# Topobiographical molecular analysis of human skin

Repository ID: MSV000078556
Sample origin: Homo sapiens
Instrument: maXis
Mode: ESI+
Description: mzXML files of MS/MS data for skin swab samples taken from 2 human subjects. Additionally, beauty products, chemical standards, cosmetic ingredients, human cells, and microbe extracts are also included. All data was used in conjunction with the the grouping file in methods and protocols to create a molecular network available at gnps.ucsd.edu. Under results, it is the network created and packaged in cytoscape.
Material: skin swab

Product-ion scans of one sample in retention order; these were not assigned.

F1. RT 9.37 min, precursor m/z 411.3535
409.380 999
409.345 263
92.067 219
109.098 219
133.100 219
275.275 219
143.091 210
201.125 210
349.116 210
135.121 202
205.199 202
105.070 193
137.130 193
176.113 193
177.120 193
193.155 193
231.212 193
346.176 193
271.154 184
396.414 184
123.116 175
131.087 175
145.103 175
149.127 175
314.287 175
107.081 166
132.093 166
159.077 166

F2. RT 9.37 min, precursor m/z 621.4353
621.445 999
311.293 197
227.197 193
295.190 163
619.459 151
235.168 104
111.080 100
365.123 100
183.100 91
588.532 91
223.130 83
277.185 83
305.200 74
618.314 72
260.236 70
149.135 57
127.102 53
151.112 53
282.252 53
296.339 53
283.266 51
469.799 51
603.448 51
604.456 51
97.104 49
165.095 49
173.150 49
205.120 49

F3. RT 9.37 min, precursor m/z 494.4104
193.121 999
105.069 191
119.080 133
194.123 123
267.213 101
257.249 97
147.081 94
101.060 90
137.009 87
147.117 87
165.089 87
449.370 87
107.963 83
163.074 83
175.111 79
151.074 76
241.154 76
297.288 76
479.401 76
149.125 72
99.044 69
133.086 69
426.428 69
468.004 69
176.118 61
195.134 61
480.399 54

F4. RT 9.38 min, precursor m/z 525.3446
251.196 999
127.073 978
523.616 744
281.251 616
137.093 510
193.117 489
285.276 489
149.132 467
250.252 467
489.435 467
510.479 467
95.051 446
145.098 446
223.124 446
265.170 446
508.470 446
509.415 446
152.116 425
159.085 425
323.295 425
383.315 425
507.418 425
147.117 404
203.132 404
240.233 340
506.455 276

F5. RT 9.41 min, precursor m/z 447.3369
149.023 999
167.033 350
150.026 227
141.165 143
121.028 78
168.030 55
307.191 54
308.184 43
142.165 40
111.042 36
365.140 36
427.377 34
207.058 32
256.166 32
405.358 32
242.929 30
182.100 29
235.247 29
434.343 29
281.244 27
179.185 26
196.031 26
277.913 26
304.221 26
445.263 26
444.347 21

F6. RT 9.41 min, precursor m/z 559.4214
275.160 999
557.412 500
522.420 400
227.199 387
195.128 362
240.093 350
153.089 312
167.033 312
215.105 312
283.255 312
211.137 300
463.353 300
544.497 300
137.093 287
279.237 287
240.164 275
305.210 275
524.485 275
142.948 262
193.128 262
199.136 262
235.131 262
255.231 262
262.142 262
126.129 250
149.132 250
231.163 250
267.226 250

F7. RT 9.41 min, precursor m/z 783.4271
337.103 999
339.113 190
338.107 187
780.591 163
272.202 120
781.590 120
365.135 117
780.253 117
469.329 113
780.643 113
243.165 109
455.304 109
247.794 101
631.206 101
289.104 97
385.782 97
477.692 97
236.144 93
256.233 93
495.369 93
729.551 93
207.121 89
337.179 89
423.404 89
731.560 89
133.097 86
141.114 86
201.161 86

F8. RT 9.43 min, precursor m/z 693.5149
691.512 999
309.278 792
255.231 562
691.468 471
173.153 459
115.113 425
690.526 413
691.020 413
283.265 367
690.551 344
678.587 321
133.086 299
201.170 299
327.219 299
606.498 299
203.140 287
359.222 287
191.108 276
237.148 276
351.114 276
352.046 276
661.509 276
685.026 276
121.100 264
127.113 264
139.091 264
155.182 264
235.131 264

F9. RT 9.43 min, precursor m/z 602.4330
317.171 999
261.105 317
365.131 260
280.197 199
600.484 185
519.407 156
318.170 152
599.457 152
211.175 142
366.144 142
437.282 123
274.184 118
153.052 114
145.964 109
205.160 109
209.114 109
283.265 109
291.187 109
209.134 104
247.099 104
280.232 104
281.198 104
284.266 104
337.271 104
361.774 104
231.179 99
262.225 99
360.829 99

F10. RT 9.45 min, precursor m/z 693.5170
255.229 999
173.153 685
685.016 603
117.090 537
115.109 520
685.512 487
121.099 347
691.518 330
369.259 314
686.018 305
690.586 272
175.130 264
676.580 264
680.500 248
272.701 239
679.339 239
153.087 231
157.120 231
219.146 231
233.114 231
607.282 231
690.493 231
243.175 223
395.374 223
673.331 215
150.103 206
272.918 206
255.261 198

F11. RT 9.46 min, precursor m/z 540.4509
211.132 999
193.121 235
212.136 119
99.043 116
133.100 97
175.110 85
129.054 68
504.472 65
522.489 53
121.100 48
213.133 46
113.060 44
493.487 44
157.100 40
106.073 39
101.063 38
237.146 37
538.433 37
284.183 36
105.069 34
119.083 34
176.120 34
540.452 32
107.971 30
505.426 27
537.537 26
538.535 26
199.139 25

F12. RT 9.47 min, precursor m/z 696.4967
693.532 999
694.031 930
694.532 383
173.154 151
115.111 95
685.018 81
685.521 75
231.195 68
117.093 52
686.022 51
687.991 39
679.460 38
270.218 37
309.265 36
427.309 36
115.074 34
209.118 34
485.375 33
167.107 32
281.249 32
284.265 32
694.405 32
298.743 31
159.138 30
233.173 30
283.261 30
394.216 30
694.132 30

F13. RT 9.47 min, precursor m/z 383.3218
381.135 999
117.069 856
261.103 821
280.814 785
145.098 749
323.225 749
381.091 749
133.063 714
365.151 714
115.052 678
165.158 678
269.248 678
301.847 678
365.307 678

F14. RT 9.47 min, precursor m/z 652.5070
337.102 999
379.246 478
295.190 376
338.108 213
650.544 198
279.155 181
361.239 174
157.085 152
267.161 142
309.277 135
107.086 131
183.099 131
345.234 128
255.229 124
297.174 124
305.219 124
380.248 124
652.512 124
310.271 120
649.484 120
635.477 106
207.134 103
343.222 103
284.270 99
505.371 99
177.088 96
167.108 92
204.164 92

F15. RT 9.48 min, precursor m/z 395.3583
145.100 999
147.116 743
105.068 602
119.086 487
235.236 448
123.116 371
159.115 371
173.134 371
377.316 346
109.104 320
255.212 320
247.248 307
128.061 295
133.104 295
229.200 295
256.218 295
313.160 295
111.116 282
116.061 282
184.129 282
201.167 282
241.188 282
275.273 282
293.202 282
104.055 269
121.101 269
129.067 269
189.163 269

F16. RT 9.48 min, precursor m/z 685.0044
685.011 999
401.230 412
683.482 331
231.194 287
175.133 269
682.522 246
501.891 220
173.154 215
368.265 215
403.239 211
339.125 197
402.229 184
115.110 175
241.194 175
431.287 157
212.135 148
366.137 143
367.143 143
682.606 139
366.071 134
121.070 125
299.248 125
301.219 125
443.847 125
201.173 121
233.175 121
477.310 121
663.498 121

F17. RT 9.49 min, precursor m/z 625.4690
623.463 999
625.469 143
411.362 128
321.327 123
195.102 107
175.112 97
95.087 94
573.504 91
279.227 86
423.399 83
215.177 81
574.494 81
93.069 78
211.090 78
309.276 78
606.481 78
117.087 70
232.129 70
139.072 65
197.124 65
307.221 65
372.221 65
213.159 63
250.902 63
254.172 63
299.242 63
126.129 60
183.140 60

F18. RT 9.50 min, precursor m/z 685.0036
173.153 999
683.488 975
231.194 630
401.228 448
269.721 363
402.233 333
176.142 309
298.738 309
327.758 291
681.493 291
115.112 279
365.789 273
403.244 273
159.138 260
682.982 254
289.234 248
682.549 248
233.175 242
115.073 230
682.492 218
337.099 212
117.089 206
391.242 206
642.440 176
313.270 170
560.433 170
301.222 163
316.165 163

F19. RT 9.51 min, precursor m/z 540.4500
211.132 999
195.137 212
133.100 188
537.410 180
105.072 120
99.044 103
101.058 98
113.060 98
508.437 95
537.356 93
193.121 90
282.288 90
175.109 87
212.135 84
97.068 79
119.082 71
111.083 68
141.091 68
261.177 68
485.099 68
106.075 65
177.122 65
196.137 65
468.486 65
96.988 63
109.102 63
311.305 63
375.727 63

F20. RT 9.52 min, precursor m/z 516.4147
355.283 999
327.251 539
356.286 234
328.256 143
357.290 58
323.293 51
127.111 30

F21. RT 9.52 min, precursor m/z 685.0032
173.153 999
298.739 428
683.482 413
269.716 384
231.197 337
403.254 329
291.218 274
356.778 271
414.821 256
174.154 252
233.172 245
115.110 234
175.132 234
402.229 227
521.380 227
117.090 216
401.229 209
214.154 194
243.173 187
327.757 187
289.235 183
301.220 168
371.236 165
682.539 157
159.139 154
270.221 154
601.433 154
251.190 150

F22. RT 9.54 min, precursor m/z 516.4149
355.284 999
327.252 478
356.286 202
328.254 131
357.288 49
516.422 39
127.110 35
323.293 20

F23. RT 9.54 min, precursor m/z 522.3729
377.263 999
349.229 473
355.285 310
520.418 310
357.293 258
253.098 215
350.239 215
105.031 207
201.170 207
356.283 207
520.463 207
179.110 198
229.182 198
173.152 189
403.072 189
328.248 181
221.148 172
519.396 172
519.824 172
520.051 172
122.078 164
268.306 164
269.307 164
279.221 164
283.175 164
321.169 164
519.492 164
327.244 155

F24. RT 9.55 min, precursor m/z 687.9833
173.153 999
685.517 879
685.016 840
686.025 464
231.193 316
115.112 235
298.739 217
117.090 204
289.234 202
233.174 184
401.222 184
347.278 157
269.723 155
429.262 138
272.193 132
301.217 120
270.216 118
175.133 111
328.260 109
686.451 95
214.151 91
327.759 91
174.158 89
359.261 89
185.129 87
261.708 83
330.233 83
405.316 80

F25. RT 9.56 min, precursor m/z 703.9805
365.134 999
701.493 147
366.137 133
699.986 98
417.226 79
700.989 56
701.559 55
700.489 53
283.260 41
643.443 40
163.079 37
227.196 37
702.015 33
343.150 32
701.443 32
501.361 31
337.102 30
117.092 29
619.480 29
366.238 28
415.229 28
485.362 27
695.996 27
257.147 26
310.272 26
667.519 26
115.109 25
213.043 25

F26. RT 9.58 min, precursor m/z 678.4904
365.135 999
337.104 408
366.138 190
675.512 86
338.107 80
676.495 61
676.983 52
395.242 49
367.142 46
676.560 46
289.239 41
231.195 35
309.277 35
283.260 34
305.210 34
335.181 34
281.238 32
663.455 31
675.975 31
338.305 30
363.251 30
675.018 30
676.607 29
117.091 28
175.130 28
379.240 27
125.097 26
607.387 26

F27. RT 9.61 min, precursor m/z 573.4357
261.145 999
337.103 803
151.076 785
571.426 695
365.130 517
570.473 517
261.110 500
262.156 482
95.085 446
281.244 446
167.013 428
202.130 428
236.894 428
289.252 428
135.117 410
139.074 410
243.211 410
529.008 410
95.009 392
139.116 392
163.115 392
241.194 392
283.250 392
383.327 392
447.965 392
537.446 392
159.118 374
167.105 374

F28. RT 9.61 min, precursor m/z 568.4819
221.153 999
239.164 792
151.075 670
163.109 379
109.065 348
181.120 237
203.144 180
113.094 172
283.260 165
119.085 161
105.069 153
137.093 153
152.078 145
145.098 142
121.101 134
240.162 134
155.107 119
164.113 115
113.130 111
167.106 111
93.069 103
111.080 103
239.234 103
533.457 103
553.431 103
213.112 100
133.098 96
161.100 96

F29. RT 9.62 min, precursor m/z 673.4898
309.278 999
281.247 970
671.519 695
389.229 656
307.260 617
310.281 578
283.267 470
173.152 460
670.508 460
671.480 382
333.156 362
323.268 353
387.216 353
141.096 323
237.148 304
282.253 304
337.107 304
402.232 304
489.413 284
269.249 274
669.490 274
669.525 274
231.194 264
457.083 264
87.046 255
245.228 255
291.161 255
284.265 245

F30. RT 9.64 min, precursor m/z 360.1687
163.075 999
105.032 235
164.078 122
106.034 27
165.077 27
155.103 21

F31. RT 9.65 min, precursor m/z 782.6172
171.138 999
780.650 343
172.142 307
313.311 257
201.156 250
747.586 221
483.261 214
189.129 207
178.087 200
359.188 200
215.140 193
318.190 185
325.193 185
779.523 185
271.160 178
601.875 178
136.119 171
177.149 171
446.833 171
205.123 164
205.163 164
211.152 164
748.576 164
157.095 157
169.162 157
221.154 157
744.865 157
133.105 150

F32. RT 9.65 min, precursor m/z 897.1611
173.152 999
897.174 761
895.648 365
115.114 357
290.247 301
233.172 278
231.192 270
895.661 246
893.667 238
117.090 222
146.110 214
269.718 206
308.257 206
175.139 198
587.418 198
193.075 190
613.480 190
569.387 182
621.422 182
214.147 174
871.575 174
115.074 166
176.134 166
275.182 166
221.151 159
277.175 159
464.368 159
558.438 159

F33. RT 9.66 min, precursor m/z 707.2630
365.133 999
366.139 172
309.277 80
705.514 72
173.156 53
703.561 50
705.524 50
704.585 46
310.278 42
217.092 36
227.198 34
252.153 33
227.125 32
367.141 32
127.116 30
704.984 30
284.273 29
325.882 29
207.104 28
272.081 28
361.250 28
703.543 28
107.085 27
153.089 27
193.108 27
211.129 27
233.178 27
270.705 27

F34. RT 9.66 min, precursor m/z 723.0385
283.260 999
720.628 618
720.543 341
115.110 321
309.271 232
381.107 227
721.335 223
117.089 218
173.153 218
397.355 198
277.151 193
714.528 188
175.130 183
284.271 168
393.218 158
719.534 158
721.459 158
388.783 143
719.876 143
292.246 133
295.268 133
468.739 133
717.518 133
233.177 129

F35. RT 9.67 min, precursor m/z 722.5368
283.265 999
720.630 833
117.092 416
173.152 411
720.544 333
719.519 297
307.259 281
284.267 271
115.116 265
233.174 255
719.879 250
239.151 229
309.281 219
714.538 182
720.889 177
721.006 177
253.199 161
233.072 156
199.097 151
441.328 151
716.031 151
719.617 151
720.270 146
207.137 141
378.232 141
270.208 135
358.224 135
716.203 135

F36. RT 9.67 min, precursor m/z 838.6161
117.090 999
227.200 632
233.173 599
835.700 577
231.195 566
834.706 555
173.152 511
115.110 466
365.134 466
834.615 366
662.594 333
836.040 333
113.130 322
836.626 311
480.403 289
159.135 277
175.129 277
232.197 277
234.175 277
370.175 277
173.113 266
176.095 266
270.224 266
330.731 266
543.366 266
151.110 255
581.414 255
727.447 255

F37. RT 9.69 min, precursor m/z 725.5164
723.052 999
722.553 878
723.556 414
173.153 122
115.110 105
714.546 72
337.103 68
233.172 61
231.196 53
117.088 51
714.040 46
722.983 42
307.263 41
721.855 38
721.526 36
715.056 35
299.243 35
371.232 35
722.200 35
723.338 33
716.540 32
573.444 31
241.080 29
199.168 28
679.466 28
690.544 27
722.119 27

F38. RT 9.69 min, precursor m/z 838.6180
309.278 999
173.152 792
836.631 621
117.090 549
115.080 432
310.277 387
311.295 369
662.608 369
233.172 351
835.551 351
365.131 342
174.154 333
232.199 324
231.193 288
137.107 270
214.151 270
266.249 270
661.538 252
114.937 243
336.275 243
485.340 243
680.635 243
165.132 225
231.158 225
307.263 225
677.457 225
836.352 225
115.114 216

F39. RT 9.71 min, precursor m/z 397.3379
395.367 999
107.049 844
226.903 465
109.104 413
281.731 413
95.084 396
196.115 396
198.094 396
337.231 396
395.252 396
91.054 379
155.091 379
195.124 379
338.101 379
131.085 362
209.204 362
315.158 362
356.251 362
369.212 362
117.067 344
199.151 344
239.173 344
353.360 344
159.115 327
177.162 327
191.061 327
299.270 310
145.099 293

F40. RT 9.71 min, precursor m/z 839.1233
117.091 999
173.153 865
115.112 816
175.131 670
231.193 609
836.631 572
289.234 512
836.702 487
309.279 451
837.608 402
427.304 390
837.562 378
233.170 365
543.399 365
835.704 365
680.612 341
143.070 317
227.203 317
269.252 317
441.270 317
487.348 305
830.123 305
836.825 305
118.098 292
157.118 292
239.090 292
257.131 292
283.248 292

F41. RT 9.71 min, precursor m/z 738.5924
171.136 999
736.580 450
736.001 311
485.280 271
463.304 265
249.148 245
233.172 231
464.308 205
337.100 199
213.133 192
293.321 192
721.593 192
342.910 179
351.222 179
118.091 172
144.099 172
270.212 172
310.275 172
314.238 172
365.782 172
472.872 172
730.577 172
135.077 165
167.128 165
231.133 165
289.249 165
392.261 165
172.141 159

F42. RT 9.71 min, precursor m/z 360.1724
163.075 999
105.033 263
164.079 130
106.034 26
165.080 23

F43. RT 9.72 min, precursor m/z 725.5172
722.552 999
723.054 877
723.557 507
173.153 118
115.111 87
714.038 60
117.091 59
298.740 48
714.545 43
175.130 37
231.195 36
269.717 32
174.154 31
715.036 31
233.175 22
270.216 22
115.075 22
659.468 21

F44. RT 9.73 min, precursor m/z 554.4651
211.131 999
193.123 337
113.059 231
212.138 212
133.101 159
413.374 136
175.112 132
91.053 106
244.926 95
203.021 91
356.060 91
495.409 91
264.274 87
268.968 87
271.255 87
514.151 87
194.125 83
225.047 83
237.181 83
552.511 83
240.231 79
551.457 79
149.133 76
167.182 76
199.145 76
305.169 76
509.402 76
129.053 72

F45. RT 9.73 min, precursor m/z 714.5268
714.536 999
173.151 454
233.173 342
419.231 337
115.112 305
347.273 305
401.225 299
231.197 267
712.017 262
281.247 251
696.450 251
710.998 251
298.739 246
363.171 208
269.717 203
327.760 203
711.518 203
307.263 192
311.217 192
310.218 187
369.254 187
712.508 187
299.234 176
269.245 160
279.699 155
713.000 155
108.085 150
117.092 150

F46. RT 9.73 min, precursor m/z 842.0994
839.138 999
838.637 809
839.643 546
173.153 249
115.111 197
840.134 150
227.200 141
233.172 110
117.089 106
232.197 94
840.056 82
839.496 80
840.540 70
185.133 68
527.591 68
226.155 66
838.539 66
660.473 63
174.160 61
278.719 61
694.491 61
193.122 59
249.176 59
307.260 59
639.500 59
778.604 59
215.166 56
838.428 56

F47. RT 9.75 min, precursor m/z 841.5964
839.135 999
838.634 799
839.641 619
173.153 246
117.091 184
227.201 112
175.135 104
231.197 102
115.108 100
838.275 82
289.235 78
839.818 78
174.154 73
837.977 71
118.093 65
233.181 58
429.272 56
543.386 54
232.196 53
347.285 51
411.369 51
838.803 51
837.627 49
839.899 49
133.082 46
311.214 46
321.233 46
114.873 44

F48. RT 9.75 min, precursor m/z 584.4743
549.450 999
550.455 247
101.061 148
227.128 144
209.113 140
342.767 110
111.082 95
279.217 95
173.131 91
295.248 91
315.281 91
125.102 87
269.105 87
165.127 84
175.096 84
277.903 84
109.101 80
121.102 80
127.066 80
164.112 80
191.109 80
321.247 80
99.045 76
120.094 76
143.081 76
307.253 76
327.254 76
553.474 76

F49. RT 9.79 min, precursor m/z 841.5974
839.136 999
838.635 890
839.639 545
173.153 308
115.109 160
117.089 105
231.195 82
175.133 76
174.157 64
838.497 55
233.173 52
369.258 49
311.219 45
839.511 45
832.585 44
837.606 44
387.270 43
503.348 42
289.236 41
291.208 38
838.391 38
795.545 37
277.220 36
675.463 36
348.280 35
561.385 35
830.121 35
185.132 34

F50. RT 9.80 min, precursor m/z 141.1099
141.113 999
112.085 281
116.969 34
139.053 25
123.071 19
139.088 18
88.019 17
93.067 17
111.075 17
98.069 16
113.083 15

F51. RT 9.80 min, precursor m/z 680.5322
365.135 999
337.104 597
366.138 198
361.236 171
379.245 134
267.159 97
362.238 96
338.105 73
677.524 70
664.442 60
367.139 58
676.605 58
125.097 50
663.450 45
297.169 44
298.172 43
380.252 42
153.089 40
251.159 39
155.073 37
284.267 36
209.114 35
284.156 35
134.109 33
107.091 32
175.144 32
331.215 32
364.015 32
